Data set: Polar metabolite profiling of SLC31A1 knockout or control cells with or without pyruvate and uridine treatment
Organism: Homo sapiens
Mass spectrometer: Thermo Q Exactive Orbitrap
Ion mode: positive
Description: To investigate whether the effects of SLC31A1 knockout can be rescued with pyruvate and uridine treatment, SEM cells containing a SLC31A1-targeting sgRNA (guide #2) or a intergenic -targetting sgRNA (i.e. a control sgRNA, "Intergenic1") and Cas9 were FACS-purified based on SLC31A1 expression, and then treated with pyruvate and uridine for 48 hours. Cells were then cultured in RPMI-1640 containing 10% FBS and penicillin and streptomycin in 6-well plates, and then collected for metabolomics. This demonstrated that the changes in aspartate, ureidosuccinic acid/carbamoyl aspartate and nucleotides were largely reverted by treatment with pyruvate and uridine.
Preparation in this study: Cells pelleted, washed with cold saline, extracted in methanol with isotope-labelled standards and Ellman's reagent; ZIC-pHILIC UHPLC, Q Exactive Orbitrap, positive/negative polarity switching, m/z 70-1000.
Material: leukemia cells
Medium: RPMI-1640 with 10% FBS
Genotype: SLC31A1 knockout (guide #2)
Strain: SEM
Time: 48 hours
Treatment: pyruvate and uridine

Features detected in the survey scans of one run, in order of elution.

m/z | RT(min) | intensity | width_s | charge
371.059 | 10.14 | 6.1e4 | 71 | -
349.134 | 10.14 | 5.9e4 | 11 | -
422.127 | 10.14 | 5.9e4 | 22 | -
529.082 | 10.14 | 5.8e4 | 27 | -
284.097 | 10.14 | 5.7e4 | 62 | -
390.063 | 10.14 | 5.7e4 | 44 | -
314.134 | 10.14 | 5.7e4 | 75 | -
425.092 | 10.14 | 5.6e4 | 57 | -
404.128 | 10.14 | 5.4e4 | 29 | -
332.097 | 10.14 | 5.4e4 | 39 | -
461.358 | 10.14 | 5.3e4 | 27 | -
140.034 | 10.14 | 5.2e4 | 33 | -
452.321 | 10.14 | 5.1e4 | 21 | -
386.128 | 10.14 | 4.7e4 | 27 | -
204.050 | 10.17 | 1.6e5 | 14 | -
349.053 | 10.17 | 1.6e5 | 12 | -
381.041 | 10.17 | 7.7e4 | 18 | -
595.112 | 10.17 | 7.2e4 | 20 | -
234.061 | 10.17 | 5.3e4 | 47 | -
363.052 | 10.19 | 1.8e5 | 17 | -
248.124 | 10.19 | 1.7e5 | 17 | -
262.103 | 10.19 | 9.5e4 | 29 | -
137.046 | 10.19 | 9.4e4 | 14 | -
209.003 | 10.19 | 9.1e4 | 21 | -
398.127 | 10.19 | 6.2e4 | 56 | -
421.095 | 10.19 | 5.4e4 | 41 | -
473.131 | 10.19 | 5.0e4 | 35 | -
433.094 | 10.22 | 1.6e5 | 42 | -
401.070 | 10.22 | 1.3e5 | 23 | -
335.096 | 10.22 | 8.7e4 | 42 | -
182.077 | 10.22 | 4.9e4 | 30 | -
264.071 | 10.24 | 1.9e5 | 44 | -
221.077 | 10.24 | 1.6e5 | 12 | -
246.061 | 10.24 | 1.5e5 | 36 | -
353.107 | 10.24 | 1.3e5 | 30 | -
250.056 | 10.24 | 5.3e4 | 29 | -
207.061 | 10.24 | 5.1e4 | 59 | -
445.137 | 10.24 | 4.2e4 | 23 | -
241.155 | 10.24 | 4.0e4 | 21 | -
317.086 | 10.24 | 3.7e4 | 11 | -
393.289 | 10.24 | 3.7e4 | 11 | -
488.003 | 10.27 | 5.3e4 | 15 | -
232.140 | 10.27 | 4.0e4 | 11 | -
142.026 | 10.29 | 9.9e4 | 14 | -
388.144 | 10.29 | 5.3e4 | 26 | -
159.149 | 10.29 | 4.2e4 | 15 | -
416.139 | 10.29 | 3.8e4 | 18 | -
391.086 | 10.32 | 3.2e5 | 35 | 1
314.108 | 10.32 | 2.4e5 | 43 | -
482.113 | 10.32 | 7.5e4 | 23 | -
421.108 | 10.32 | 5.0e4 | 46 | -
360.092 | 10.32 | 4.5e4 | 38 | -
143.045 | 10.32 | 4.0e4 | 11 | -
105.110 | 10.32 | 3.8e4 | 9 | -
402.123 | 10.32 | 3.8e4 | 8 | -
172.024 | 10.34 | 8.2e4 | 26 | -
300.070 | 10.34 | 2.8e4 | 11 | -
346.039 | 10.37 | 1.2e5 | 12 | -
112.050 | 10.37 | 1.2e5 | 17 | -
248.087 | 10.37 | 8.2e4 | 18 | -
330.081 | 10.37 | 3.9e4 | 11 | -
507.101 | 10.37 | 3.8e4 | 12 | -
335.073 | 10.39 | 3.0e5 | 12 | -
350.107 | 10.39 | 6.6e4 | 67 | -
314.074 | 10.39 | 5.3e4 | 9 | -
146.081 | 10.39 | 5.0e4 | 451 | -
357.055 | 10.39 | 3.9e4 | 6 | -
266.087 | 10.42 | 4.2e5 | 60 | -
259.045 | 10.42 | 1.5e5 | 27 | -
463.071 | 10.42 | 1.4e5 | 17 | -
243.026 | 10.42 | 5.2e4 | 12 | -
331.065 | 10.42 | 5.0e4 | 52 | -
369.052 | 10.44 | 2.3e5 | 14 | -
440.102 | 10.44 | 9.4e4 | 23 | -
290.145 | 10.44 | 5.5e4 | 11 | -
304.102 | 10.44 | 4.7e4 | 12 | -
467.100 | 10.44 | 3.9e4 | 9 | -
480.133 | 10.44 | 3.6e4 | 11 | -
163.133 | 10.44 | 3.2e4 | 15 | -
273.072 | 10.47 | 3.9e5 | 14 | -
484.129 | 10.47 | 1.4e5 | 20 | -
489.084 | 10.47 | 1.1e5 | 14 | -
385.086 | 10.47 | 7.2e4 | 14 | -
430.106 | 10.47 | 6.4e4 | 17 | -
453.086 | 10.47 | 4.5e4 | 14 | -
285.093 | 10.47 | 3.7e4 | 11 | -
485.052 | 10.47 | 3.3e4 | 8 | -
345.042 | 10.50 | 1.6e5 | 15 | -
442.118 | 10.50 | 1.6e5 | 61 | -
312.092 | 10.50 | 1.5e5 | 38 | -
317.047 | 10.50 | 9.8e4 | 24 | -
387.102 | 10.50 | 5.4e4 | 11 | -
255.061 | 10.50 | 3.8e4 | 9 | -
232.043 | 10.50 | 3.6e4 | 17 | -
347.058 | 10.52 | 3.7e5 | 15 | -
184.049 | 10.52 | 2.0e5 | 15 | -
370.133 | 10.52 | 1.5e5 | 17 | -
431.078 | 10.52 | 1.5e5 | 33 | -
424.107 | 10.52 | 1.2e5 | 72 | -
415.084 | 10.52 | 1.0e5 | 17 | -
389.069 | 10.52 | 9.7e4 | 41 | -
363.031 | 10.52 | 6.4e4 | 14 | -
361.075 | 10.52 | 6.1e4 | 85 | -
360.054 | 10.52 | 5.8e4 | 30 | -
618.146 | 10.52 | 5.6e4 | 17 | -
540.156 | 10.52 | 5.2e4 | 21 | -
384.112 | 10.52 | 4.5e4 | 29 | -
262.139 | 10.52 | 4.5e4 | 11 | -
505.118 | 10.52 | 4.4e4 | 11 | -
209.044 | 10.52 | 4.1e4 | 29 | -
404.059 | 10.52 | 4.1e4 | 12 | -
405.064 | 10.52 | 3.9e4 | 14 | -
277.102 | 10.55 | 4.3e5 | 6 | -
304.066 | 10.55 | 3.3e5 | 20 | -
216.087 | 10.55 | 3.1e5 | 9 | -
289.054 | 10.55 | 2.7e5 | 20 | -
339.102 | 10.55 | 2.7e5 | 47 | -
227.055 | 10.55 | 2.6e5 | 14 | -
242.066 | 10.55 | 2.3e5 | 6 | -
149.064 | 10.55 | 1.4e5 | 9 | -
285.071 | 10.55 | 1.0e5 | 26 | -
271.045 | 10.55 | 1.0e5 | 54 | -
209.077 | 10.55 | 9.2e4 | 24 | -
449.103 | 10.55 | 6.2e4 | 43 | -
314.087 | 10.55 | 5.8e4 | 14 | -
431.092 | 10.55 | 5.5e4 | 33 | -
183.029 | 10.55 | 5.1e4 | 61 | -
677.086 | 10.55 | 5.1e4 | 26 | -
476.114 | 10.55 | 4.9e4 | 15 | -
386.091 | 10.55 | 4.8e4 | 15 | -
346.056 | 10.55 | 4.1e4 | 17 | -
323.079 | 10.55 | 4.1e4 | 12 | -
178.071 | 10.55 | 3.9e4 | 11 | -
298.055 | 10.55 | 3.9e4 | 15 | -
128.071 | 10.55 | 3.8e4 | 33 | -
84.064 | 10.55 | 3.7e4 | 15 | -
276.071 | 10.57 | 2.8e5 | 38 | -
258.110 | 10.57 | 2.6e5 | 9 | -
261.071 | 10.57 | 2.4e5 | 14 | -
318.092 | 10.57 | 2.1e5 | 15 | -
426.123 | 10.57 | 2.1e5 | 73 | -
348.055 | 10.57 | 2.0e5 | 18 | -
367.096 | 10.57 | 1.9e5 | 68 | -
408.112 | 10.57 | 1.7e5 | 58 | -
203.103 | 10.57 | 1.6e5 | 12 | -
274.056 | 10.57 | 1.4e5 | 30 | -
448.119 | 10.57 | 1.2e5 | 43 | -
171.005 | 10.57 | 8.2e4 | 11 | -
366.101 | 10.57 | 7.3e4 | 61 | -
388.029 | 10.57 | 7.1e4 | 11 | -
388.086 | 10.57 | 5.4e4 | 117 | -
403.097 | 10.57 | 4.5e4 | 23 | -
305.049 | 10.60 | 2.1e5 | 21 | -
447.066 | 10.60 | 1.6e5 | 11 | -
334.076 | 10.60 | 1.3e5 | 18 | -
245.065 | 10.60 | 1.1e5 | 62 | -
373.075 | 10.60 | 1.1e5 | 50 | -
286.055 | 10.60 | 7.6e4 | 26 | -
262.092 | 10.60 | 6.1e4 | 12 | -
228.050 | 10.60 | 5.7e4 | 56 | -
402.112 | 10.60 | 5.0e4 | 20 | -
247.045 | 10.60 | 4.8e4 | 8 | -
327.070 | 10.60 | 4.8e4 | 41 | -
163.071 | 10.60 | 4.8e4 | 92 | -
362.069 | 10.60 | 4.5e4 | 8 | -
115.050 | 10.60 | 3.8e4 | 17 | -
359.059 | 10.60 | 3.8e4 | 17 | -
320.097 | 10.60 | 3.3e4 | 18 | -
249.060 | 10.62 | 4.3e5 | 15 | -
338.071 | 10.62 | 2.0e5 | 27 | -
167.034 | 10.62 | 1.5e5 | 20 | -
301.053 | 10.62 | 1.3e5 | 15 | -
265.055 | 10.62 | 1.0e5 | 15 | -
403.084 | 10.62 | 8.0e4 | 75 | -
225.039 | 10.62 | 7.5e4 | 27 | -
438.094 | 10.62 | 6.3e4 | 61 | -
287.039 | 10.62 | 6.2e4 | 30 | -
137.023 | 10.62 | 5.8e4 | 33 | -
139.039 | 10.62 | 5.4e4 | 50 | -
392.968 | 10.62 | 5.1e4 | 15 | -
171.029 | 10.62 | 4.5e4 | 20 | -
215.066 | 10.62 | 4.0e4 | 35 | -
295.084 | 10.62 | 4.0e4 | 36 | -
151.039 | 10.62 | 3.7e4 | 14 | -
313.052 | 10.62 | 3.5e4 | 12 | -
442.062 | 10.65 | 3.9e5 | 26 | 1
275.040 | 10.65 | 3.0e5 | 17 | -
411.112 | 10.65 | 2.8e5 | 20 | -
219.050 | 10.65 | 2.1e5 | 14 | -
319.063 | 10.65 | 1.7e5 | 47 | -
447.017 | 10.65 | 1.3e5 | 12 | -
213.039 | 10.65 | 1.0e5 | 26 | -
282.081 | 10.65 | 9.9e4 | 18 | -
205.082 | 10.65 | 8.9e4 | 14 | -
458.022 | 10.65 | 7.5e4 | 9 | -
383.117 | 10.65 | 7.5e4 | 44 | -
300.092 | 10.65 | 7.5e4 | 24 | -
246.985 | 10.65 | 6.9e4 | 27 | -
476.033 | 10.65 | 6.6e4 | 9 | -
389.080 | 10.65 | 4.2e4 | 6 | -
